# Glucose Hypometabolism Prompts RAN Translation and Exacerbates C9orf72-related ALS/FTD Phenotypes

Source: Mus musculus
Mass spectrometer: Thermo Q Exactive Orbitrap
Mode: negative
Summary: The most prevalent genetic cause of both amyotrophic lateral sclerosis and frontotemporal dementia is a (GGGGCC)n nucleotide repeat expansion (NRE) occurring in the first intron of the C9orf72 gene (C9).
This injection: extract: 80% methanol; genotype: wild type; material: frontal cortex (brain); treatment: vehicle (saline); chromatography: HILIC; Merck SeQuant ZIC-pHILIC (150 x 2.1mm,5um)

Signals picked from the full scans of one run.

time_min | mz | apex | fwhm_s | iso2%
13.77 | 135.945 | 4.4e4 | 24 | -
13.77 | 313.891 | 4.2e4 | 20 | -
13.77 | 235.913 | 3.7e4 | 26 | -
13.77 | 294.880 | 3.0e4 | 33 | -
13.77 | 195.906 | 2.9e4 | 91 | -
13.77 | 214.996 | 2.3e4 | 11 | -
13.77 | 236.910 | 2.3e4 | 30 | -
13.77 | 185.989 | 1.8e4 | 16 | -
13.79 | 154.975 | 6.9e4 | 11 | -
13.79 | 426.889 | 5.2e4 | 33 | -
13.79 | 175.946 | 5.1e4 | 38 | -
13.79 | 366.937 | 5.0e4 | 12 | -
13.79 | 390.981 | 4.7e4 | 57 | -
13.79 | 258.921 | 3.7e4 | 170 | -
13.79 | 208.935 | 3.4e4 | 30 | -
13.79 | 338.887 | 3.2e4 | 39 | -
13.79 | 174.954 | 3.0e4 | 35 | -
13.79 | 302.010 | 2.8e4 | 17 | -
13.79 | 96.960 | 2.5e4 | 37 | -
13.79 | 215.994 | 2.5e4 | 35 | -
13.79 | 137.987 | 2.4e4 | 48 | -
13.79 | 335.902 | 2.1e4 | 27 | -
13.79 | 346.089 | 2.0e4 | 7 | -
13.82 | 408.879 | 6.1e4 | 34 | -
13.82 | 206.030 | 5.0e4 | 17 | -
13.82 | 125.900 | 4.3e4 | 16 | -
13.82 | 340.940 | 4.1e4 | 20 | -
13.84 | 122.025 | 1.4e5 | 7 | -
13.84 | 170.997 | 1.4e5 | 96 | -
13.84 | 195.992 | 3.7e4 | 12 | -
13.84 | 152.072 | 2.5e4 | 262 | -
13.84 | 372.858 | 2.0e4 | 24 | -
13.84 | 137.940 | 1.9e4 | 24 | -
13.86 | 259.013 | 2.0e5 | 16 | -
13.86 | 218.013 | 9.7e4 | 12 | -
13.86 | 254.991 | 4.3e4 | 12 | -
13.86 | 254.034 | 3.4e4 | 11 | -
13.86 | 288.960 | 3.1e4 | 11 | -
13.86 | 189.040 | 2.9e4 | 25 | -
13.86 | 408.891 | 2.4e4 | 46 | -
13.86 | 226.942 | 2.3e4 | 11 | -
13.88 | 120.012 | 2.6e4 | 24 | -
13.90 | 127.003 | 6.0e4 | 5 | -
13.90 | 118.998 | 4.7e4 | 17 | -
13.90 | 459.066 | 2.8e4 | 13 | -
13.90 | 128.073 | 1.8e4 | 48 | -
13.93 | 489.076 | 1.1e5 | 17 | -
13.93 | 325.519 | 8.2e4 | 14 | -
13.93 | 154.062 | 3.0e4 | 106 | -
13.93 | 117.075 | 2.6e4 | 105 | -
13.93 | 188.020 | 2.3e4 | 18 | -
13.93 | 163.004 | 1.9e4 | 73 | -
13.95 | 588.075 | 1.3e5 | 14 | -
13.95 | 652.047 | 5.9e4 | 17 | -
13.95 | 147.946 | 5.1e4 | 148 | -
13.95 | 125.900 | 4.2e4 | 8 | -
13.95 | 131.082 | 3.3e4 | 13 | -
13.95 | 182.046 | 2.9e4 | 76 | -
13.95 | 312.008 | 1.8e4 | 28 | -
13.99 | 194.906 | 1.7e5 | 93 | -
13.99 | 302.940 | 3.7e4 | 5 | -
14.01 | 181.014 | 1.1e5 | 34 | -
14.01 | 125.024 | 8.1e4 | 330 | -
14.01 | 443.098 | 5.3e4 | 18 | -
14.01 | 511.105 | 4.5e4 | 18 | -
14.01 | 495.110 | 4.2e4 | 18 | -
14.01 | 304.187 | 2.6e4 | 13 | -
14.01 | 132.868 | 2.3e4 | 20 | -
14.01 | 467.006 | 2.1e4 | 11 | -
14.01 | 493.095 | 2.1e4 | 14 | -
14.01 | 235.046 | 1.9e4 | 18 | -
14.01 | 705.151 | 1.9e4 | 8 | -
14.03 | 112.986 | 2.9e5 | 10 | -
14.03 | 75.773 | 5.1e4 | 18 | -
14.03 | 403.009 | 3.9e4 | 13 | -
14.03 | 475.087 | 3.5e4 | 16 | -
14.03 | 89.021 | 3.2e4 | 19 | -
14.03 | 198.954 | 3.1e4 | 175 | -
14.03 | 128.030 | 2.7e4 | 11 | -
14.03 | 271.105 | 2.5e4 | 97 | -
14.03 | 415.076 | 2.0e4 | 11 | -
14.03 | 121.041 | 1.9e4 | 82 | -
14.05 | 629.156 | 9.2e4 | 9 | -
14.05 | 423.042 | 7.5e4 | 14 | -
14.05 | 347.047 | 4.0e4 | 15 | -
14.05 | 169.062 | 3.1e4 | 39 | -
14.05 | 485.035 | 2.7e4 | 14 | -
14.05 | 429.051 | 2.6e4 | 16 | -
14.05 | 250.145 | 2.6e4 | 156 | -
14.05 | 138.987 | 2.5e4 | 103 | -
14.05 | 407.068 | 2.5e4 | 14 | -
14.05 | 385.065 | 2.4e4 | 16 | -
14.05 | 273.883 | 2.2e4 | 72 | -
14.05 | 503.045 | 2.2e4 | 9 | -
14.05 | 118.041 | 2.1e4 | 47 | -
14.05 | 651.138 | 2.1e4 | 6 | -
14.05 | 520.993 | 1.9e4 | 18 | -
14.07 | 332.031 | 6.1e4 | 13 | -
14.07 | 381.061 | 3.9e4 | 15 | -
14.07 | 341.040 | 3.3e4 | 11 | -
